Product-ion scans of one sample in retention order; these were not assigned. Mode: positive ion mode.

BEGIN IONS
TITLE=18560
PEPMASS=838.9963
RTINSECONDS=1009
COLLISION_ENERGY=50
110.0710 100
120.0808 39
129.1022 31
170.1912 15
END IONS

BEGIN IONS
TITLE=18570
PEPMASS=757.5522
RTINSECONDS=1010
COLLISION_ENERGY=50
400.1604 41
553.3190 38
560.1050 38
654.3622 100
END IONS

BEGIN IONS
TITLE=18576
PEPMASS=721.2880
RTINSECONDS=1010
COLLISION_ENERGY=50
613.3967 100
END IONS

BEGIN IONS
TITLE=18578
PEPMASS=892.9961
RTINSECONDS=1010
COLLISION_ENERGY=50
497.9634 49
654.3595 100
749.4408 75
767.4376 66
850.0070 62
866.4236 61
END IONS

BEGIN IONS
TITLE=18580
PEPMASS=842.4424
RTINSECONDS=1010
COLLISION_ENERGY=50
417.1825 25
453.7262 23
467.1901 41
517.1438 24
528.2565 26
542.2853 28
553.3055 36
554.2903 35
654.3594 89
749.4357 37
767.4447 100
772.4191 25
772.9331 37
773.4245 39
785.4091 29
837.5637 44
END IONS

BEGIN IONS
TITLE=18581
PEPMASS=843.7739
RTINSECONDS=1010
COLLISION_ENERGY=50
407.2090 72
553.3161 95
654.3586 100
767.4337 99
END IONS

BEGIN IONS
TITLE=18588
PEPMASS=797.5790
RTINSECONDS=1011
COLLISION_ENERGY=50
400.1630 39
406.2182 21
412.2219 26
417.2137 25
445.2077 27
467.1894 38
484.2946 21
525.2526 20
538.2192 22
553.3102 41
554.3156 31
608.3545 22
610.3154 24
634.3609 27
637.3303 28
654.3612 100
655.3668 41
657.3636 23
693.3795 27
726.3894 29
727.3926 25
767.4486 69
768.4461 51
772.4283 34
END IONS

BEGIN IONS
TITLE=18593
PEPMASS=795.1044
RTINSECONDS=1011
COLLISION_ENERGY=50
84.0805 47
90.5626 40
110.0713 100
243.8770 41
249.6513 47
END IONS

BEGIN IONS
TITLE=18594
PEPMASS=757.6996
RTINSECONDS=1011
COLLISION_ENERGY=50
553.3119 93
654.3589 100
655.3629 51
671.3708 55
708.3493 50
756.1500 85
END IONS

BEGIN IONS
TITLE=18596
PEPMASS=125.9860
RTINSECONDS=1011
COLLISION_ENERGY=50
84.9601 44
88.9522 43
108.0446 100
END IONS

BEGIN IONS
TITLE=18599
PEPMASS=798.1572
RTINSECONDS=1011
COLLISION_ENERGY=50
440.7384 40
654.3549 100
767.4425 96
794.6817 62
END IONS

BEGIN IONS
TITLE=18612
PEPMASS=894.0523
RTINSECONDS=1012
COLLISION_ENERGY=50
553.3095 87
698.3301 81
723.8934 76
867.5244 100
879.7227 84
END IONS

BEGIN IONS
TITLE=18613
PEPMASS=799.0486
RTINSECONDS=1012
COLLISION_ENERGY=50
478.2870 99
534.8270 100
END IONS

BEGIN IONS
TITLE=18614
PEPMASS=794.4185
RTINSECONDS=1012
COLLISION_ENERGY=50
86.0963 84
90.9602 77
97.9382 72
110.0711 100
175.9739 67
177.0909 77
434.2592 72
END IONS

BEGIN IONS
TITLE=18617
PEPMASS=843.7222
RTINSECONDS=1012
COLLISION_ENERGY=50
476.2515 34
553.3079 40
616.8381 33
631.3397 33
654.3579 74
709.3586 32
767.4457 100
END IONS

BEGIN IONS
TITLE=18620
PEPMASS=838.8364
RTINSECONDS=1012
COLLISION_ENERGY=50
110.0714 100
120.0806 50
129.1026 22
766.7596 21
END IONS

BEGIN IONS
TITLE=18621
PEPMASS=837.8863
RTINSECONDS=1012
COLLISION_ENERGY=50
110.0712 100
110.2230 34
120.0809 41
175.3926 36
219.3242 42
228.4294 75
726.0919 37
END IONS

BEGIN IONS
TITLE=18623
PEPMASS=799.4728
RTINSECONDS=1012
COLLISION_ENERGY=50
475.2649 49
654.3546 100
773.6927 61
END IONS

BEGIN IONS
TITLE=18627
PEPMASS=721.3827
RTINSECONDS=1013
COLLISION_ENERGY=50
767.4489 76
776.4197 80
941.5154 74
967.8661 86
4242.1240 100
END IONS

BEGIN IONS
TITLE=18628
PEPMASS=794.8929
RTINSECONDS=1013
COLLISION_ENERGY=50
84.0808 100
110.0716 91
176.0968 83
333.9022 77
458.3667 84
655.1193 91
END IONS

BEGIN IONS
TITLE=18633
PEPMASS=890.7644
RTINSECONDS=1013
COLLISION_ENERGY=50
400.1603 24
445.2100 26
466.2778 20
467.1893 31
538.2286 25
546.2608 29
553.3093 42
554.2905 21
607.3434 21
637.3309 24
654.3568 100
655.3598 39
656.3699 31
749.4402 19
767.4410 92
768.4448 32
772.4240 37
772.9327 21
773.4170 22
795.4186 22
813.4195 20
820.4847 28
866.5018 46
867.4968 19
876.4919 24
END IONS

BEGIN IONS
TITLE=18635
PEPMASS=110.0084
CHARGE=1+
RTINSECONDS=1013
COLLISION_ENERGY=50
50.5439 76
50.8965 100
82.7272 79
END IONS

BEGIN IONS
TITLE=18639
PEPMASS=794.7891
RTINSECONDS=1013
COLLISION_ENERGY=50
110.0717 100
269.9915 95
303.8252 92
374.6823 98
494.7049 90
645.5117 96
END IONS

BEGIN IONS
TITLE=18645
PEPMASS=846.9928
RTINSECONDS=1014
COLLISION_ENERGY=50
842.8400 100
END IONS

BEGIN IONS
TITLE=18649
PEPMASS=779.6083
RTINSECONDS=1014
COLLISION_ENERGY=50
402.2445 100
END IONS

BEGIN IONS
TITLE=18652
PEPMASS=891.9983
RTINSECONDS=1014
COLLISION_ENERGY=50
493.2547 32
497.2235 32
555.7825 38
654.3625 82
655.3604 41
767.4471 100
772.4265 51
891.9993 37
END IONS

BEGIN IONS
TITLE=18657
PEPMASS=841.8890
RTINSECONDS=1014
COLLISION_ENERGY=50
405.2246 18
445.2104 21
467.1886 39
476.2627 24
497.2165 25
524.2446 29
553.3124 54
554.2899 28
578.3135 18
612.3840 32
621.3468 19
637.3342 36
652.3218 19
654.3565 100
655.3630 33
656.3597 24
693.3782 29
728.9033 20
737.4066 26
767.4429 84
768.4506 46
772.4249 36
772.9265 37
773.4233 35
773.9352 23
813.4274 20
820.4790 37
821.4767 24
END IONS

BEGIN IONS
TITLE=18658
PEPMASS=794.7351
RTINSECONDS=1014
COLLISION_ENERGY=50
775.2289 100
END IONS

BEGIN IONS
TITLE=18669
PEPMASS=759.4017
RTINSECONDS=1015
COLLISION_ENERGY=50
654.3605 86
756.6053 100
END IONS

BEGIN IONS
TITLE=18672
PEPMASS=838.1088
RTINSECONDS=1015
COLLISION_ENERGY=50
99.8800 30
110.0713 100
120.9707 30
129.1019 43
174.1941 35
346.4072 28
591.7222 30
596.1257 34
END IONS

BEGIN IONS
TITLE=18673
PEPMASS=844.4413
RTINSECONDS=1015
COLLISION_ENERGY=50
420.4865 60
637.3369 100
654.3606 67
749.4420 81
767.4448 94
839.4168 78
END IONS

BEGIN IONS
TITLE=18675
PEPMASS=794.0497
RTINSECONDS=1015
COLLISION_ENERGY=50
1860.0000 92
2917.2888 100
END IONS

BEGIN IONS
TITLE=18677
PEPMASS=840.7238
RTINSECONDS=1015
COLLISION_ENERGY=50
400.1616 16
423.1926 22
441.1935 24
445.2092 27
466.2818 18
467.1849 37
476.2523 24
479.2733 27
484.2913 17
524.2470 17
538.2257 30
546.2595 19
553.3116 60
554.2856 17
620.8514 20
637.3299 18
654.3621 99
655.3576 34
656.8649 18
720.3756 17
737.3975 28
749.4402 43
750.4312 22
767.4387 100
768.4420 42
772.4250 56
820.4843 38
END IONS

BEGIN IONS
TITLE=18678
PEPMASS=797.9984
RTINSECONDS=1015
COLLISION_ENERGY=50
538.2210 69
593.3239 71
654.3596 100
738.3636 54
768.4314 64
END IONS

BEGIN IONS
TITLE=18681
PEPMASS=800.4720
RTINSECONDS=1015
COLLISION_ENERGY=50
940.0257 74
1008.5625 100
END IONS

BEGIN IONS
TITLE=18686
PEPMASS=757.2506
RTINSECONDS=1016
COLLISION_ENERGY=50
467.1852 54
553.3082 57
637.3342 38
654.3580 100
665.3054 29
END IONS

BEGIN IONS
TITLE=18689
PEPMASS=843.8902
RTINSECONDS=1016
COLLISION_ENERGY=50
538.2233 57
553.3098 62
654.3553 74
686.6276 47
767.4459 100
END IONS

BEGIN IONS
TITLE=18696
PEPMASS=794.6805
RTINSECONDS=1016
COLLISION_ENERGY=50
84.0806 96
110.0710 100
120.0801 67
400.4318 60
456.3229 61
484.7024 60
630.5114 73
664.2599 62
END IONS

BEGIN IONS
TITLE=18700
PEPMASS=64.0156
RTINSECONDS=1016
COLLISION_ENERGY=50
43.9886 86
47.1644 100
50.2724 94
END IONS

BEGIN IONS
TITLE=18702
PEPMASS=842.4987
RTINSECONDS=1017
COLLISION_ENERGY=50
449.2609 32
535.8104 37
553.3132 54
654.3621 95
729.4218 33
767.4404 100
768.4423 52
821.0605 32
END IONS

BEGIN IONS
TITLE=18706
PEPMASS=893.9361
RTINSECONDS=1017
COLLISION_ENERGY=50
428.2591 87
553.3060 85
767.4459 100
END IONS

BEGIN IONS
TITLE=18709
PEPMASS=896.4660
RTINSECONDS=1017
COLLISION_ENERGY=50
590.5669 56
622.6163 57
654.3578 73
767.4383 100
890.7726 78
END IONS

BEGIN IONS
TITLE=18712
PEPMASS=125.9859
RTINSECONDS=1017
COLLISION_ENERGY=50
53.4811 43
70.5829 39
77.7795 39
84.9599 51
94.5647 43
99.5597 43
108.0442 100
111.3324 46
END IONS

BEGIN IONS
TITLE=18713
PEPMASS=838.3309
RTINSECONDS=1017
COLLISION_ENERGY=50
90.1215 28
110.0715 100
129.1025 37
221.1007 28
363.4144 31
END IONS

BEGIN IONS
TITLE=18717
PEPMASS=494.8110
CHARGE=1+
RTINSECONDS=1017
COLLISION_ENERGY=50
69.0316 82
153.1222 88
226.9051 100
239.8890 88
END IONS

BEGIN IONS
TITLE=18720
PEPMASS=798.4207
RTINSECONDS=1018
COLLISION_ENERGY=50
706.1539 100
END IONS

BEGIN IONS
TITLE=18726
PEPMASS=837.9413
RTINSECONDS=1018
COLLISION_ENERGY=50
110.0712 100
120.0802 41
120.8357 35
129.1023 42
END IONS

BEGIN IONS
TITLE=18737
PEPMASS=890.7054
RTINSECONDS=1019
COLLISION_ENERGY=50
400.1622 26
412.2213 25
417.2138 25
466.2764 23
467.1891 31
497.2123 26
524.2499 31
536.2833 21
538.2269 21
546.2573 35
553.3078 36
554.2979 32
637.3365 23
654.3566 97
655.3651 33
656.3699 24
749.4471 33
750.4402 21
767.4405 100
768.4473 46
772.4282 28
772.9246 24
775.4236 22
791.4177 21
813.4267 32
820.4810 32
851.4785 23
866.5131 45
END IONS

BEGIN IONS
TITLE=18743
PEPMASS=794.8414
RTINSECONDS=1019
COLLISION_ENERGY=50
84.0806 100
98.1082 61
110.0716 72
129.1025 97
187.2380 62
461.4941 66
495.7398 68
539.1371 66
600.6884 68
END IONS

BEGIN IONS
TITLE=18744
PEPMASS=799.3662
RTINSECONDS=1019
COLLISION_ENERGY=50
441.2050 47
563.2801 45
654.3577 100
767.4377 62
END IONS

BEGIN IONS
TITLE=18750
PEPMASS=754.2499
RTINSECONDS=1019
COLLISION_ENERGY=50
119.5209 95
132.9716 100
END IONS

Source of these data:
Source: Homo sapiens (uninfected)
Acquired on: Thermo Orbitrap Exploris 240
Time: 8 h
Dose: 41 µM
Material: red blood cells
Health: uninfected
Run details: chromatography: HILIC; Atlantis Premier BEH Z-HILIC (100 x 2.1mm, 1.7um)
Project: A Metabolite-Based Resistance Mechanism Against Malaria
